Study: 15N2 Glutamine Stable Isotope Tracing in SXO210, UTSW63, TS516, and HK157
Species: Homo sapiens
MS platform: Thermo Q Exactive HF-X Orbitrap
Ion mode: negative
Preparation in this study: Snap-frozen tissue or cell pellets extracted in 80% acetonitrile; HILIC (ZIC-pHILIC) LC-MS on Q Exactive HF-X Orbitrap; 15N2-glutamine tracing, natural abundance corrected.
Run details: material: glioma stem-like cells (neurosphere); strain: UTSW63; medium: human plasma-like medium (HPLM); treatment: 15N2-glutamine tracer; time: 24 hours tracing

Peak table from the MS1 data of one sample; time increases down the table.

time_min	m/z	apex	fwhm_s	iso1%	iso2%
12.90	116.071	3.4e4	136	-	-
12.92	110.940	1.4e5	44	-	-
12.92	339.927	3.4e4	42	-	-
12.94	145.098	1.6e5	22	-	-
12.94	227.101	6.6e4	21	-	-
12.94	309.916	3.2e4	23	-	-
12.96	136.943	2.5e5	36	-	-
12.96	227.913	6.6e4	33	-	-
12.98	654.846	3.1e4	70	-	-
12.98	292.916	3.0e4	40	-	-
12.98	168.031	3.0e4	82	-	-
13.02	588.817	4.2e4	90	-	-
13.02	96.977	4.2e4	5	-	-
13.02	159.066	3.2e4	126	-	-
13.04	209.934	5.9e4	51	-	-
13.06	410.928	6.5e4	94	-	-
13.06	211.939	6.1e4	30	-	-
13.06	270.942	3.8e4	15	-	-
13.06	141.020	3.3e4	11	-	-
13.06	185.082	3.2e4	85	-	-
13.06	353.925	3.1e4	16	-	-
13.08	154.947	4.7e5	9	-	-
13.08	394.906	3.0e4	28	-	-
13.10	174.962	3.9e4	67	-	-
13.10	131.071	3.0e4	51	-	-
13.12	173.000	3.3e4	76	-	-
13.12	155.038	3.2e4	33	-	-
13.14	286.912	9.5e4	115	-	-
13.14	112.004	3.3e4	23	-	-
13.14	157.062	3.2e4	103	-	-
13.16	556.869	7.6e4	168	-	-
13.18	332.950	5.4e4	25	-	-
13.20	132.982	3.3e4	75	-	-
13.22	96.977	4.4e4	34	-	-
13.22	160.999	3.9e4	22	-	-
13.26	101.024	2.7e5	96	-	-
13.26	353.924	3.0e4	37	-	-
13.27	466.869	3.0e4	14	-	-
13.27	374.961	3.0e4	26	-	-
13.29	141.048	5.1e4	39	-	-
13.29	534.887	4.4e4	96	-	-
13.29	385.112	3.2e4	205	-	-
13.31	310.914	2.9e5	172	-	-
13.31	388.891	2.7e5	182	-	-
13.31	345.015	4.1e4	16	-	-
13.31	414.888	3.3e4	28	-	-
13.33	87.045	5.8e5	25	-	-
13.33	178.972	4.6e4	12	-	-
13.33	164.994	3.5e4	30	-	-
13.33	177.040	3.4e4	159	-	-
13.35	118.009	3.3e4	76	-	-
13.35	448.858	3.3e4	47	-	-
13.37	213.018	3.5e4	27	-	-
13.37	176.056	3.0e4	18	-	-
13.39	121.039	3.4e4	89	-	-
13.41	299.002	7.7e4	113	-	-
13.43	168.949	4.4e4	35	-	-
13.43	119.011	4.3e4	29	-	-
13.43	194.957	3.4e4	12	-	-
13.43	116.905	3.4e4	30	-	-
13.43	116.952	3.3e4	43	-	-
13.47	129.030	3.8e4	70	-	-
13.47	141.020	3.3e4	35	-	-
13.47	488.863	3.2e4	14	-	-
13.49	173.104	1.4e5	23	-	-
13.49	115.003	4.2e4	96	-	-
13.49	178.972	3.8e4	32	-	-
13.49	205.026	3.4e4	7	-	-
13.49	119.037	3.4e4	15	-	-
13.51	174.992	5.5e4	97	-	-
13.51	131.082	5.1e4	18	-	-
13.51	113.035	3.5e4	26	-	-
13.55	255.107	4.1e4	18	-	-
13.55	390.888	3.6e4	96	-	-
13.55	141.013	3.2e4	158	-	-
13.57	224.845	5.8e4	19	-	-
13.59	202.026	3.1e4	85	-	-
13.59	339.199	3.0e4	46	-	-
13.59	173.082	3.0e4	26	-	-
13.61	238.891	1.5e5	12	-	-
13.63	122.024	9.0e4	157	-	-
13.63	139.007	5.4e4	97	-	-
13.63	288.909	5.1e4	85	-	-
13.64	263.035	7.5e4	90	-	-
13.64	120.972	6.2e4	76	-	-
13.64	260.873	4.1e4	12	-	-
13.64	144.030	3.1e4	81	-	-
13.66	360.989	3.3e4	76	-	-
13.68	408.891	3.8e4	27	-	-
13.68	194.856	3.6e4	16	-	-
13.68	155.038	3.2e4	9	-	-
13.68	154.966	3.1e4	30	-	-
13.70	312.911	4.3e4	72	-	-
13.72	217.029	1.9e5	7	-	-
13.72	200.912	4.5e4	46	-	-
13.72	101.079	3.7e4	70	-	-
13.72	174.962	3.6e4	36	-	-
13.72	155.037	3.6e4	62	-	-
13.74	184.938	5.0e4	241	-	-
13.74	216.036	4.4e4	115	-	-
13.74	452.884	4.1e4	76	-	-
13.74	352.883	3.7e4	33	-	-
13.76	370.881	2.5e5	182	-	-
13.76	378.932	3.8e4	8	-	-
13.76	164.035	3.1e4	118	-	-
13.78	196.970	1.3e5	139	-	-
13.78	179.021	8.8e4	46	-	-
13.78	490.840	8.1e4	131	-	-
13.78	334.969	4.4e4	108	-	-
13.78	236.105	4.0e4	85	-	-
13.80	510.875	6.0e4	47	-	-
13.80	292.916	4.0e4	27	-	-
13.80	87.046	3.5e4	12	-	-
13.82	478.892	3.4e4	11	-	-
13.84	105.019	4.6e4	57	-	-
13.84	72.009	3.5e4	94	-	-
13.84	126.905	3.5e4	9	-	-
13.84	127.002	3.2e4	14	-	-
13.86	238.981	3.0e4	60	-	-
13.88	251.947	6.5e4	76	-	-
13.88	396.889	6.1e4	127	-	-
13.88	179.009	4.1e4	116	-	-
13.88	73.041	3.1e4	54	-	-
13.92	488.905	5.3e4	36	-	-
13.92	191.023	4.1e4	48	-	-
13.92	96.977	3.7e4	34	-	-
13.92	146.046	3.4e4	129	-	-
13.92	141.020	3.1e4	11	-	-
13.94	448.871	4.7e4	89	-	-
13.96	214.926	4.0e4	57	-	-
14.00	224.844	5.2e4	9	-	-
14.00	169.030	4.8e4	47	-	-
14.00	141.048	4.7e4	62	-	-
14.00	194.956	3.4e4	47	-	-
14.03	572.843	1.1e5	99	20	-
14.03	124.040	1.0e5	174	-	-
14.03	274.947	6.7e4	127	-	-
14.03	466.869	3.9e4	56	-	-
14.03	103.040	3.7e4	54	-	-
14.03	432.898	3.5e4	69	-	-
14.03	478.892	3.5e4	28	-	-
14.05	412.862	6.4e4	126	-	-
14.05	85.999	3.3e4	32	-	-
14.05	157.006	3.3e4	47	-	-
14.05	113.061	3.2e4	70	-	-
14.05	94.030	3.0e4	82	-	-
14.07	208.934	4.6e5	123	-	-
14.07	238.993	5.2e4	92	-	-
14.07	215.980	3.1e4	36	-	-
14.09	120.035	3.7e4	62	-	-
14.09	101.080	3.2e4	63	-	-
14.11	121.031	1.1e5	102	-	-
14.11	222.028	1.0e5	120	-	-
14.11	221.018	3.3e4	95	-	-
14.13	408.899	1.7e5	132	-	-
14.15	94.993	5.0e5	112	-	-
14.15	474.866	1.1e5	165	-	-
14.15	550.861	5.2e4	92	-	-
14.15	138.007	3.3e4	51	-	-
14.17	371.880	5.7e4	32	-	-
14.17	109.040	4.4e4	92	-	-
14.17	137.035	3.6e4	18	-	-
14.17	269.212	3.1e4	37	-	-
14.19	154.959	2.6e5	134	-	-
14.19	438.899	7.2e4	126	-	-
14.19	230.032	3.1e4	23	-	-
14.21	181.018	3.3e4	29	-	-
14.21	157.050	3.2e4	36	-	-
14.23	217.029	1.8e5	37	-	-
14.23	311.914	5.4e4	41	-	-
14.23	234.999	3.7e4	39	-	-
14.23	361.007	3.4e4	37	-	-
14.23	141.020	3.3e4	20	-	-
14.25	250.947	5.8e5	164	-	-
14.25	87.045	4.7e5	6	-	-
14.25	256.991	3.6e5	145	-	-
14.25	430.860	6.4e4	88	-	-
14.25	178.972	3.1e4	8	-	-
14.27	99.009	5.3e4	20	-	-
14.29	210.931	1.9e5	123	-	-
14.29	131.071	3.3e4	42	-	-
14.31	389.891	7.0e4	108	-	-
14.31	178.972	4.4e4	13	-	-
14.33	154.947	4.9e5	20	-	-
14.33	223.020	9.6e4	246	-	-
14.33	192.023	8.2e4	63	23	-
14.33	119.059	4.7e4	9	-	-
14.33	485.879	4.2e4	9	-	-
14.33	378.932	3.7e4	37	-	-
14.35	113.024	1.6e5	20	-	-
14.35	434.928	6.6e4	123	-	-
14.35	224.845	5.7e4	53	-	-
14.35	162.982	4.6e4	41	-	-
14.35	409.898	3.3e4	14	-	-
14.37	329.924	1.8e5	133	-	-
14.37	292.904	6.4e4	37	-	-
14.39	99.006	5.0e5	26	-	-
14.39	214.981	4.3e5	138	-	-
14.39	232.937	1.4e5	157	-	-
14.39	352.925	1.3e5	141	21	28
14.39	154.966	3.7e4	40	-	-
14.40	566.840	4.2e4	29	-	-
14.40	164.012	3.5e4	12	-	-
14.40	87.047	3.0e4	12	-	-
14.42	392.917	1.1e5	133	-	-
14.44	94.993	5.6e5	14	-	-
14.44	217.029	1.8e5	6	-	-
14.44	370.935	7.0e4	94	-	-
14.44	526.848	5.0e4	83	-	-
14.44	494.865	4.5e4	41	-	-
14.44	194.910	4.2e4	9	-	-
14.44	372.878	3.7e4	13	-	-
14.44	330.929	3.5e4	167	-	-
14.46	292.958	2.4e5	127	-	-
14.46	101.062	7.3e4	11	-	-
14.46	224.846	5.0e4	8	-	-
14.46	119.059	4.8e4	9	-	-
14.46	119.037	4.1e4	15	-	-
14.46	237.091	3.3e4	33	-	-
14.46	118.993	3.3e4	53	-	-
14.46	119.037	3.2e4	12	-	-
14.48	141.048	4.8e4	9	-	-
14.48	237.124	3.7e4	35	-	-
14.48	179.059	3.4e4	78	-	-
14.50	172.970	4.1e5	146	-	-
14.50	252.944	5.6e4	115	-	-
14.50	101.080	3.2e4	11	-	-
14.50	155.038	3.1e4	8	-	-
14.59	92.011	3.1e5	13	-	-
14.59	385.106	3.0e4	8	-	-
14.61	163.061	6.2e4	4	-	-
14.65	91.022	4.0e4	7	-	-
14.67	101.061	5.6e5	12	6	-
14.67	165.986	2.5e5	15	-	-
14.67	76.988	1.9e5	7	-	-
14.67	126.017	1.7e5	15	-	-
14.67	196.984	1.4e5	15	-	-
14.67	155.001	1.1e5	6	-	-
14.67	384.990	9.2e4	15	-	-
14.67	98.025	7.6e4	15	-	-
14.67	172.957	5.7e4	11	-	-
14.67	385.013	5.6e4	10	-	-
14.67	78.919	5.5e4	15	-	-
14.67	84.009	4.9e4	5	-	-
14.67	179.014	4.9e4	12	-	-
14.69	94.980	4.3e5	6	-	-
14.69	87.045	2.0e5	6	-	-
14.69	221.024	5.9e4	7	-	-
14.69	83.025	5.4e4	5	-	-
14.69	182.964	4.3e4	12	-	-
14.69	75.962	4.1e4	15	-	-
14.69	73.017	3.7e4	12	-	-
14.69	385.021	3.1e4	12	-	-
14.71	384.959	1.9e5	15	-	-
14.71	224.843	4.3e4	10	-	-
14.73	168.947	3.4e5	5	-	-
14.73	169.029	3.1e5	9	-	-
14.73	385.107	1.9e5	11	10	-
14.73	169.000	8.5e4	13	-	-
14.73	362.969	3.3e4	15	-	-
14.73	384.933	3.1e4	13	-	-
14.73	197.059	3.1e4	13	-	-
14.75	240.059	2.9e5	15	-	-
14.75	165.041	2.0e5	15	-	-
14.75	168.992	1.7e5	10	-	-
14.75	91.022	1.2e5	12	-	-
14.75	313.078	1.1e5	15	-	-
14.75	297.047	6.3e4	15	-	-
14.75	246.981	5.7e4	15	-	-
14.75	164.061	5.2e4	17	-	-
14.75	371.065	3.3e4	12	-	-
14.77	168.949	3.6e5	7	-	-
14.77	196.059	3.3e5	15	-	-
14.77	224.031	8.3e4	13	-	-
14.77	96.244	7.4e4	15	-	-
14.77	270.078	7.3e4	15	-	-
14.77	80.917	6.4e4	15	-	-
14.77	115.076	6.2e4	15	-	-
14.77	96.245	4.2e4	15	-	-
14.77	85.004	3.8e4	13	-	-
14.77	116.997	3.7e4	15	-	-
14.77	235.984	3.2e4	13	-	-
14.77	166.040	3.2e4	7	-	-
14.77	400.966	3.2e4	13	-	-
14.79	169.029	3.6e5	14	-	-
14.79	402.084	7.2e4	11	23	-
14.79	224.845	5.0e4	15	-	-
14.79	334.974	4.2e4	15	-	-
14.79	72.993	3.1e4	9	-	-
14.81	89.043	8.4e4	13	-	-
14.81	221.049	3.0e4	11	-	-
14.83	224.028	2.9e5	15	-	-
14.83	384.982	2.0e5	15	-	-
14.83	225.025	1.9e5	13	-	-
14.83	237.080	1.6e5	13	-	-
14.83	76.970	5.3e4	6	-	-
14.83	149.009	5.3e4	15	-	-
14.83	384.994	3.8e4	16	-	-
14.83	167.020	3.1e4	13	-	-
14.92	101.061	3.2e5	5	-	-
14.98	168.971	3.6e4	12	-	-
15.00	356.979	5.1e4	15	-	-
15.04	402.084	1.2e5	15	26	-
15.04	239.064	4.7e4	22	-	-
15.06	168.976	1.0e5	15	-	-
15.06	93.017	4.6e4	9	-	-
15.06	238.991	3.5e4	22	-	-
15.08	224.843	7.9e4	15	-	-
15.08	385.007	5.7e4	16	-	-
15.08	221.049	4.9e4	30	-	-
15.08	223.090	4.7e4	18	-	-
15.08	315.075	4.6e4	7	-	-
15.08	222.966	3.8e4	27	-	-
15.10	385.108	3.3e5	12	-	-
15.10	76.988	2.8e5	12	-	-
15.10	270.078	1.3e5	22	-	-
15.10	73.017	6.1e4	8	-	-
15.10	106.041	6.0e4	7	-	-
15.10	232.924	4.5e4	8	-	-
15.10	223.025	3.3e4	15	-	-
15.12	196.059	5.1e5	22	-	-
15.12	384.956	4.2e5	22	-	-
15.12	83.025	1.7e5	8	-	-
15.12	80.917	1.0e5	26	-	-
15.12	75.962	7.1e4	26	-	-
15.12	84.009	6.9e4	11	-	-
15.12	197.058	6.3e4	13	-	-
15.12	75.009	6.3e4	9	-	-
15.12	384.944	5.7e4	13	-	-
15.12	198.056	3.9e4	13	-	-
15.14	385.116	2.1e5	11	13	-
15.14	86.025	4.9e4	13	-	-
15.19	384.999	6.4e4	23	-	-
15.23	384.828	3.9e5	12	-	-
15.29	239.065	5.2e4	23	-	-
15.31	73.029	4.0e5	12	-	-
15.31	384.939	4.7e4	13	-	-
15.31	146.987	3.5e4	16	-	-
15.37	144.975	3.3e4	9	-	-
15.39	83.025	2.4e5	9	-	-
15.43	116.997	8.4e4	9	-	-
15.43	314.078	7.7e4	6	-	-
15.43	85.029	6.5e4	12	-	-
15.43	178.030	6.0e4	8	-	-
15.43	71.014	5.7e4	10	-	-
15.43	242.056	3.9e4	34	-	-
15.45	165.986	5.7e5	7	-	-
15.45	240.059	5.6e5	7	-	-
15.45	168.993	5.6e5	9	-	-
15.45	196.059	4.8e5	6	-	-
15.45	224.028	4.6e5	7	-	-
15.45	168.984	4.0e5	33	-	-
15.45	92.011	3.5e5	7	11	-
15.45	241.056	3.5e5	6	-	-
15.45	84.009	3.2e5	7	-	-
15.45	196.984	2.8e5	7	-	-
15.45	237.080	2.7e5	7	-	-
15.45	313.078	2.4e5	8	-	-
15.45	169.002	2.3e5	9	-	-
15.45	92.025	2.3e5	8	-	-
15.45	164.061	2.1e5	13	-	-
15.45	86.024	2.0e5	5	-	-
15.45	96.244	1.9e5	9	-	-
15.45	136.051	1.7e5	9	-	-
15.45	167.020	1.6e5	14	-	-
15.45	97.041	1.6e5	9	-	-
15.45	297.047	1.6e5	7	-	-
15.45	74.025	1.4e5	10	-	-
15.45	85.004	1.4e5	7	-	-
15.45	111.020	1.3e5	12	-	-
15.45	246.981	1.3e5	7	-	-
15.45	113.035	1.3e5	10	-	-
15.45	99.020	1.2e5	10	-	-
15.45	149.009	1.1e5	10	-	-
15.45	362.969	1.1e5	10	-	-
15.45	96.245	1.0e5	35	-	-
15.45	224.843	9.0e4	10	-	-
15.45	334.974	8.4e4	8	-	-
15.45	121.040	8.3e4	9	-	-
15.45	138.031	6.6e4	8	-	-
15.45	150.031	6.6e4	8	-	-
15.45	74.991	4.4e4	12	-	-
15.45	238.990	4.4e4	10	-	-
15.45	136.943	4.2e4	17	-	-
15.45	121.066	4.1e4	10	-	-
15.45	149.046	3.6e4	8	-	-
15.45	98.036	3.5e4	9	-	-
15.45	111.006	3.3e4	34	-	-
15.45	90.046	3.3e4	7	-	-
15.46	91.022	3.4e5	9	-	-
15.46	168.994	2.7e5	8	-	-
15.46	107.025	2.1e5	9	-	-
15.46	224.845	1.6e5	9	-	-
15.46	125.035	1.4e5	9	-	-
15.46	73.017	1.3e5	7	-	-
15.46	400.966	1.0e5	12	-	-
15.46	110.036	9.4e4	9	-	-
15.46	93.018	9.2e4	9	-	-
15.46	78.919	7.8e4	6	-	-
15.46	100.004	7.5e4	10	-	-
